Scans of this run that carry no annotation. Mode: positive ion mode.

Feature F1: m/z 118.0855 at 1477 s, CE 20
118.0865  999

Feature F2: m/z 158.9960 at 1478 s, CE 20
98.9748  999

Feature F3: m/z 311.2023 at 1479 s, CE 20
311.2011  999

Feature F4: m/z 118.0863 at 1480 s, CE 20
118.0866  999

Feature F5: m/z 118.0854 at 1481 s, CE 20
118.0870  999

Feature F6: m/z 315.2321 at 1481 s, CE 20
315.2318  999

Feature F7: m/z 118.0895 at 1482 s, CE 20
118.0871  999

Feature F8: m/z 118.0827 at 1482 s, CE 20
118.0868  999

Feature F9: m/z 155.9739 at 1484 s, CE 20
98.9757  999

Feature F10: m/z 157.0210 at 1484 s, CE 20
98.9754  999

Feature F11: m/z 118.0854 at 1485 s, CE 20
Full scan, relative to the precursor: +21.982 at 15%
118.0874  999

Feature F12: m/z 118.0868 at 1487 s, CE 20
118.0875  999

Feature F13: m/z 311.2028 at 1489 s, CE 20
223.1124  344
311.1993  999

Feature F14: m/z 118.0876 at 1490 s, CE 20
118.0861  999

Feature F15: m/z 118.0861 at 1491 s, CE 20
118.0867  999

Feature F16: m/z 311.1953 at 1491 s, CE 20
311.1981  999

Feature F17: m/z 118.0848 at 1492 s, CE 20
118.0861  999

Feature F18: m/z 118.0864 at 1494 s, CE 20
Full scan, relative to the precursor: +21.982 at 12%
118.0872  999

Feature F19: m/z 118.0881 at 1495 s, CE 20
118.0868  999

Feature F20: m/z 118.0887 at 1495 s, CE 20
118.0862  999

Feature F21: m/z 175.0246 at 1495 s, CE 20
118.0868  999

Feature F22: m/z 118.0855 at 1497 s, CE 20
118.0867  999

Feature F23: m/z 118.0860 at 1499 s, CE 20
118.0878  999

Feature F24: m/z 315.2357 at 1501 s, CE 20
315.2329  999

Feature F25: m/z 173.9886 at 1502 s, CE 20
118.0872  999

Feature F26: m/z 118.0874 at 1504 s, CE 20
118.0855  999

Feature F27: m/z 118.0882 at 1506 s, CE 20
118.0863  999

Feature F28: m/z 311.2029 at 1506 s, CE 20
311.1994  999

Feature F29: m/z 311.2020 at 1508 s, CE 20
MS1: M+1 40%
311.1997  999

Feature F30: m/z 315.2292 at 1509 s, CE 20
315.2330  999

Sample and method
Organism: Homo sapiens
Mass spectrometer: Bruker Impact II QqTOF
Study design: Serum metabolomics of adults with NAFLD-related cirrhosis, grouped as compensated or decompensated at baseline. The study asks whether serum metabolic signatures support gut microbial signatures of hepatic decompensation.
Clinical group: decompensated NAFLD-related cirrhosis
Material: serum
Method: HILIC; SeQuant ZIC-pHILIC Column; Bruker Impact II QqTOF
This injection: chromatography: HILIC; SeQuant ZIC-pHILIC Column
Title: Cirrhosis-related metabolomics study
